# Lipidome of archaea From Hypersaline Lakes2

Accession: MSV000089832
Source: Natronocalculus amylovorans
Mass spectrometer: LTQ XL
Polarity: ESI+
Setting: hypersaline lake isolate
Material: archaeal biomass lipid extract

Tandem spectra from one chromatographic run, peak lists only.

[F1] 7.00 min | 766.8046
338.140,49
381.962,2
383.992,100
657.162,3
658.227,8
659.303,4
764.230,48
765.289,14

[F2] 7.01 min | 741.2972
225.002,13
511.224,7
563.292,11
581.205,20
683.145,8
687.176,25
705.166,49
706.337,9
723.240,100
724.352,22

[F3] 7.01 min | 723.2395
493.212,6
511.122,7
563.328,10
581.333,7
687.185,38
688.168,7
703.299,4
705.171,100
706.291,13
721.295,5

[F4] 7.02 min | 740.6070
225.066,11
493.214,7
511.213,8
517.311,7
529.197,10
563.071,13
581.119,22
687.263,29
705.232,53
723.228,100

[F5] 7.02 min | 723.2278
493.139,3
511.112,8
545.376,4
563.242,10
581.267,5
669.236,5
687.283,28
703.310,5
705.343,100
721.355,4

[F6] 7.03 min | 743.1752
224.994,15
563.160,14
581.170,20
687.196,27
688.266,16
705.182,45
706.260,26
723.162,100
724.248,54
725.293,12

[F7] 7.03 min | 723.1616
511.168,10
563.176,20
564.148,6
581.273,10
582.172,5
669.265,7
687.259,37
688.333,19
705.236,100
706.290,63

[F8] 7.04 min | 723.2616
225.197,7
511.239,12
545.225,7
563.012,22
581.095,11
665.318,12
687.310,42
688.330,10
705.316,100
706.362,30

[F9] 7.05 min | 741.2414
225.099,12
529.139,11
563.212,13
581.158,22
683.181,7
687.227,27
705.185,48
706.226,9
723.139,100
724.208,19

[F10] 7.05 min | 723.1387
493.133,5
495.294,4
511.202,12
545.171,4
563.234,9
567.215,6
581.185,7
687.242,29
705.177,100
706.203,18

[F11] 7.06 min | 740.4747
225.190,13
511.266,9
517.259,8
529.228,9
563.164,11
581.131,19
687.267,28
705.202,59
721.293,8
723.179,100

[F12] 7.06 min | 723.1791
493.052,3
511.025,6
545.291,5
549.258,4
563.193,12
581.324,7
669.292,4
687.249,33
703.388,4
705.173,100

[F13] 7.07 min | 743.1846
225.037,16
563.155,14
581.144,19
687.205,26
688.207,16
705.219,46
706.235,26
723.180,100
724.226,62
725.312,12

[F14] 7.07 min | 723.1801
493.133,5
511.175,5
549.155,5
563.278,9
567.300,4
581.158,9
687.227,33
688.324,15
705.236,100
706.270,47

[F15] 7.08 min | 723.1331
225.059,6
368.126,7
511.041,10
563.220,15
581.151,8
664.922,9
687.147,26
688.415,9
705.140,100
706.242,25

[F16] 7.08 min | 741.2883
225.053,13
529.159,11
563.153,16
581.122,22
687.201,28
705.244,49
706.288,12
722.620,12
723.294,100
724.314,26

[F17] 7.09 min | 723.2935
493.172,4
511.144,9
549.299,6
563.319,12
567.309,4
581.248,6
687.213,31
688.332,6
705.200,100
706.380,18

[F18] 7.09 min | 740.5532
225.017,13
511.265,9
517.172,7
529.186,9
563.156,12
581.180,19
669.353,7
687.296,29
705.234,48
723.246,100

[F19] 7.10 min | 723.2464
225.129,3
493.100,4
511.102,6
549.196,3
563.202,9
581.141,5
687.389,31
703.344,4
704.304,4
705.280,100

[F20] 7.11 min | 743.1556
225.075,16
563.218,10
581.242,19
687.289,26
688.305,15
705.243,50
706.237,27
723.225,100
724.295,62
725.230,12

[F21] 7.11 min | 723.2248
511.083,13
550.410,4
563.230,16
567.270,5
581.234,8
582.385,4
687.261,27
688.318,18
705.233,100
706.286,56

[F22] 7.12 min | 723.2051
368.186,8
511.057,12
563.277,22
581.248,12
665.150,10
687.128,43
688.289,12
704.289,9
705.211,100
706.317,38

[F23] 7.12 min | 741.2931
225.135,14
511.190,9
517.199,8
529.281,9
563.134,15
581.095,19
687.359,25
705.274,46
723.273,100
724.343,17

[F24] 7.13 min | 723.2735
225.033,4
511.271,11
549.159,6
563.234,11
581.187,9
669.303,5
687.308,38
688.336,7
705.179,100
706.360,22

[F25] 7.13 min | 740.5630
225.143,12
493.239,6
511.216,7
517.283,7
529.168,8
563.146,13
581.184,19
687.284,24
705.170,48
723.204,100

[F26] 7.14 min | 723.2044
493.210,5
511.166,6
513.207,4
549.359,4
563.235,11
581.372,6
669.326,5
687.231,32
703.329,6
705.351,100

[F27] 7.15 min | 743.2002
225.097,15
563.201,15
581.139,22
687.272,27
688.346,17
705.283,55
706.241,29
723.256,100
724.237,63
725.221,14

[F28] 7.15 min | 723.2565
225.098,4
511.165,9
549.380,4
563.162,9
564.115,7
581.144,11
687.182,30
688.366,18
705.214,100
706.279,50

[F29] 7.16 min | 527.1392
133.101,5
165.034,7
177.027,5
209.031,4
270.997,3
333.111,20
334.112,4
358.984,100
360.072,19
376.990,3

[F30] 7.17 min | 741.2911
225.087,13
511.210,9
517.255,8
529.195,9
563.121,15
581.140,20
687.214,26
705.210,49
723.181,100
724.228,19

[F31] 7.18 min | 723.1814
511.268,8
545.250,7
549.187,5
563.238,9
581.239,8
669.321,6
687.356,34
688.363,5
705.313,100
706.276,15

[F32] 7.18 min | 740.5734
224.988,13
511.130,7
517.164,8
529.156,9
563.272,12
581.181,16
669.313,7
687.229,28
705.241,50
723.303,100

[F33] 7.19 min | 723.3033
493.283,5
511.257,5
545.297,5
563.240,10
567.247,4
581.112,6
669.332,5
687.311,34
705.227,100
721.288,5

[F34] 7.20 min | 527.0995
132.966,5
164.987,6
177.053,5
208.930,3
271.033,3
333.126,19
334.193,4
359.036,100
360.130,16
377.091,5

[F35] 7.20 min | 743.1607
225.080,19
563.139,13
581.261,22
582.200,11
687.183,24
688.251,15
705.214,47
706.260,27
723.210,100
724.273,60

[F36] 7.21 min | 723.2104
225.013,5
493.244,6
511.196,8
563.177,14
567.184,6
581.263,8
687.275,26
688.315,20
705.198,100
706.340,43

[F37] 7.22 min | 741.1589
225.024,15
511.088,8
517.188,8
529.226,9
563.280,12
581.227,20
687.230,29
705.194,49
723.262,100
724.294,15

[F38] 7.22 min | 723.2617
493.309,5
511.285,8
549.182,5
563.177,10
581.374,10
669.282,5
687.223,26
705.168,100
706.286,14
723.266,15

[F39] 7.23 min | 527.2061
132.971,6
165.074,7
177.052,5
209.077,3
271.039,3
333.138,20
334.198,3
358.995,100
360.108,16
377.019,5

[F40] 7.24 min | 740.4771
225.157,12
511.184,9
517.160,7
529.194,8
563.235,13
581.185,19
669.397,8
687.364,26
705.302,47
723.240,100

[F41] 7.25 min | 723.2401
225.047,5
495.213,4
511.194,4
545.386,4
563.313,9
581.225,9
687.226,24
703.196,4
705.268,100
721.334,4

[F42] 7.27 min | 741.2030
225.117,12
511.159,8
517.318,7
529.198,8
563.105,12
581.131,18
687.248,24
705.196,48
723.187,100
724.320,14

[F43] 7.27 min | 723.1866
511.156,9
549.143,5
563.151,13
567.111,4
581.154,8
669.292,6
687.216,29
688.321,5
705.202,100
706.188,16

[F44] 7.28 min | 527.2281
133.047,6
165.076,6
177.058,5
209.041,3
271.110,3
333.111,19
334.209,4
359.068,100
360.046,14
377.098,4

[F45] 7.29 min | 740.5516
225.039,13
511.074,9
517.298,8
529.334,8
563.220,12
581.201,20
687.199,29
705.155,49
722.477,9
723.196,100

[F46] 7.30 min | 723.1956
493.258,5
511.308,7
549.154,6
563.154,12
581.083,12
687.346,32
703.168,7
704.129,6
705.318,100
721.184,9

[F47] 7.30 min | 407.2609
360.127,100
361.113,26
362.285,4
407.264,4

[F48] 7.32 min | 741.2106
225.066,13
511.109,9
517.253,8
529.037,10
563.181,12
581.131,19
687.247,24
705.206,48
723.180,100
724.300,16

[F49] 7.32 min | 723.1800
225.107,4
511.218,10
549.181,7
563.296,12
581.185,5
669.355,5
687.303,27
688.284,7
705.257,100
706.356,13

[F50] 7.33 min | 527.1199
133.085,6
165.048,6
177.029,5
209.039,3
271.089,4
333.156,21
334.200,4
359.029,100
359.968,16
377.058,5

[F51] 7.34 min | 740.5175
225.004,14
511.127,10
529.183,9
563.047,13
581.164,22
687.288,32
705.206,53
721.233,13
722.556,14
723.232,100

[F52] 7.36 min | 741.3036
225.063,12
511.118,7
529.101,8
563.130,11
581.161,19
687.159,21
705.219,45
706.253,7
723.142,100
724.246,21

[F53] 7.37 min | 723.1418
511.234,9
549.206,6
563.247,11
581.343,7
687.191,37
688.255,4
703.371,4
705.178,100
706.335,14
721.338,5

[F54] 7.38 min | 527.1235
133.071,6
165.023,6
177.115,6
208.968,3
271.100,4
333.101,24
334.160,5
359.009,100
360.048,17
377.080,4

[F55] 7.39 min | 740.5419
225.042,16
383.998,15
511.199,8
563.312,11
581.195,21
687.171,27
705.149,49
721.298,12
722.427,13
723.239,100

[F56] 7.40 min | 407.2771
360.163,100
361.190,26
362.252,3
405.077,2

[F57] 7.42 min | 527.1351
133.050,6
165.046,6
176.953,5
209.003,3
270.988,4
333.165,22
334.261,4
358.961,100
359.982,18
377.048,5

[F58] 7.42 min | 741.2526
224.997,14
529.226,9
563.123,12
581.148,19
683.143,9
687.213,27
705.214,51
706.221,8
723.205,100
724.281,19

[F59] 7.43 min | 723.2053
493.146,5
511.070,10
539.265,4
563.226,10
567.285,5
581.303,8
687.258,33
705.284,100
706.367,24
721.386,7

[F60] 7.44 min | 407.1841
360.122,100
361.175,23
362.185,4

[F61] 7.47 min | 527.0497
133.086,6
165.076,7
177.133,5
209.041,3
270.984,3
333.114,20
334.215,5
359.048,100
360.026,16
377.075,5

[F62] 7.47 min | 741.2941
225.097,16
529.259,10
563.116,15
581.076,19
687.255,30
705.228,51
706.188,12
721.238,11
723.096,100
724.297,26

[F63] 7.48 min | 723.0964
511.225,15
549.227,7
563.167,13
581.291,11
687.258,39
703.387,12
704.479,10
705.238,100
706.272,21
721.422,9

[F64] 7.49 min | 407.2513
360.171,100
361.197,24
362.190,3

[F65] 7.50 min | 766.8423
338.169,48
384.009,100
658.161,3
749.232,4
764.243,12
765.188,6

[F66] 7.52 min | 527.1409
133.020,6
165.073,5
177.038,5
208.989,4
271.019,3
333.087,21
334.128,5
358.958,100
360.145,15
377.042,5

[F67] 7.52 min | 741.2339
225.045,14
384.163,11
563.214,12
581.230,19
687.208,21
705.230,44
706.309,10
721.169,9
723.239,100
724.338,19

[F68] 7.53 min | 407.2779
360.165,100
361.186,25
362.165,4

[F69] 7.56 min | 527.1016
133.147,6
165.080,7
177.051,5
209.065,3
271.004,4
333.120,22
334.118,5
358.930,100
360.030,18
377.005,4

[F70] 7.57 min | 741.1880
225.075,15
384.096,15
529.133,15
563.234,16
581.230,17
687.221,29
705.270,45
721.216,15
723.234,100
724.343,27

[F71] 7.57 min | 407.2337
360.124,100
361.197,25
362.301,3

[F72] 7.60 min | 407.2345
360.125,100
361.101,26
362.237,4

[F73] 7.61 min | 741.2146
224.978,12
384.116,19
563.160,15
581.228,25
687.194,27
705.209,46
721.254,13
722.291,16
723.180,100
724.290,26

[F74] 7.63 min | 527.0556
133.074,7
165.091,5
177.021,4
271.082,3
315.087,2
333.109,21
334.196,4
358.981,100
360.067,15
377.029,5

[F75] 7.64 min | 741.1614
225.087,14
356.115,18
384.069,27
581.198,19
687.266,23
705.195,46
706.374,13
721.147,18
723.246,100
724.262,31

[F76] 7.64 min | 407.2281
360.144,100
361.210,24
362.221,3

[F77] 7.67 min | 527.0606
132.990,6
165.009,6
177.049,5
209.038,3
315.150,3
333.083,20
334.169,3
359.055,100
360.016,16
377.064,6

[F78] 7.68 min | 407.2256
360.194,100
361.204,24
362.182,3

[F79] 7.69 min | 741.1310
356.074,19
384.031,38
581.235,19
687.243,30
705.146,54
721.263,18
722.399,18
723.235,100
724.261,31
739.365,17

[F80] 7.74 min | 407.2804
360.115,100
361.107,24
362.223,3

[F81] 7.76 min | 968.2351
224.938,23
296.897,6
331.971,11
371.869,8
670.123,17
780.165,100
781.249,32
893.156,36
894.137,9
950.351,4

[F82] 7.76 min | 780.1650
158.021,13
337.274,38
338.389,5
395.060,6
454.005,66
455.196,15
481.931,100
483.133,20
752.253,42
753.292,7

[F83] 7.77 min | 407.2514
360.170,100
361.078,25
362.254,3

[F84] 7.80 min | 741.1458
225.135,16
355.967,20
384.009,41
581.164,19
687.183,23
705.252,46
722.372,17
723.247,100
724.254,29
739.386,19

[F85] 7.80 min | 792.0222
406.227,100
407.170,48
408.199,7
430.885,4
498.536,5
584.697,5
670.502,6
688.811,5
774.727,13
775.855,5

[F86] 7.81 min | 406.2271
360.235,100
361.197,51
362.240,5

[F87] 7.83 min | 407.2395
360.158,100
361.242,27
362.271,4

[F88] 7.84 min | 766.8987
338.298,44
384.020,100
764.189,11
765.182,3

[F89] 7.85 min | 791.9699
406.266,100
407.193,46
408.219,6
430.911,4
498.608,5
584.485,6
670.572,4
688.830,4
774.753,11
775.891,4

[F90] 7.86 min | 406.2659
360.164,100
361.210,57
362.218,6

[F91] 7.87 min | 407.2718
360.160,100
361.137,25
362.164,4

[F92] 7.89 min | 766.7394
338.187,47
383.969,100
747.409,2
748.865,4
764.189,17

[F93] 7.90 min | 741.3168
225.095,23
356.012,26
383.941,57
581.223,22
687.159,35
705.239,49
721.169,27
722.445,23
723.216,100
724.222,45

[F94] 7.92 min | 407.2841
360.164,100
361.188,28
362.216,3

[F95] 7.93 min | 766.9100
338.152,52
382.036,2
383.994,100
405.949,2
749.253,2
764.278,12
765.367,3

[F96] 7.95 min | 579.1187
133.070,36
177.027,22
221.001,17
297.147,13
327.098,100
341.033,42
384.989,72
386.119,14
491.266,16
535.212,16

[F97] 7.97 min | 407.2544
360.156,100
361.223,26
362.235,2

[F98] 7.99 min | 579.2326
133.003,41
176.998,30
221.032,21
265.039,16
327.094,100
328.119,19
341.007,39
385.006,81
385.968,15
491.211,24

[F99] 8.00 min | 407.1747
360.134,100
361.187,25
362.255,3

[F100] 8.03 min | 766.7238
338.174,45
382.160,3
383.956,100
406.230,2
749.156,2
764.244,11

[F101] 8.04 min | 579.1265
133.040,30
176.997,23
221.022,19
327.059,100
328.102,18
341.063,33
385.022,68
386.008,20
491.193,24
535.197,15

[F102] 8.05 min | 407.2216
360.189,100
361.248,25
362.253,3

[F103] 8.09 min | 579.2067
133.034,40
176.983,23
297.154,17
308.929,17
327.107,100
341.005,37
385.007,77
386.040,21
491.194,22
535.243,22

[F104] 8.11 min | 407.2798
360.170,100
361.240,26
362.186,4

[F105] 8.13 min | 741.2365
338.261,23
356.146,42
384.053,55
385.132,29
687.361,21
705.321,57
721.157,21
723.292,100
724.181,31
739.344,30

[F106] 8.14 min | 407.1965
360.120,100
361.145,25
362.232,3

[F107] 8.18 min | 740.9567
225.137,23
338.231,27
355.963,71
384.022,100
385.022,35
705.331,43
722.496,30
723.288,87
724.258,35
739.136,40

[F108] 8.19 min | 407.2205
360.142,100
361.199,24
362.116,3

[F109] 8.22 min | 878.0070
326.770,64
412.809,49
430.912,48
516.855,64
584.688,69
602.842,42
670.541,79
756.387,48
860.639,100
861.927,42

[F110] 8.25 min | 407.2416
360.125,100
361.248,23
362.271,3

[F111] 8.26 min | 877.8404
326.707,65
412.720,51
430.909,58
498.543,75
516.902,83
584.533,86
602.865,62
670.674,85
756.536,57
860.662,100

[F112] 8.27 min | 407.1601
360.164,100
361.212,25
362.160,3

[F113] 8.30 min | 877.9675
431.011,43
498.457,78
499.143,36
516.827,71
584.707,73
602.871,52
670.663,70
756.462,48
774.685,38
860.650,100

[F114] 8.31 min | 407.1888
360.120,100
361.218,25
362.270,3
405.236,2

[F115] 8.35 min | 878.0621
326.701,43
431.011,30
498.721,60
516.939,46
584.748,58
602.866,44
670.700,52
756.537,40
774.730,26
860.668,100

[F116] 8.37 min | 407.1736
360.112,100
361.169,26
362.228,4

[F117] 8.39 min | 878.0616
430.822,49
498.815,45
516.908,62
584.686,71
602.869,40
670.678,69
756.693,40
774.795,43
860.690,100
861.651,43

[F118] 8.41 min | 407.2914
360.200,100
361.147,24
362.233,3
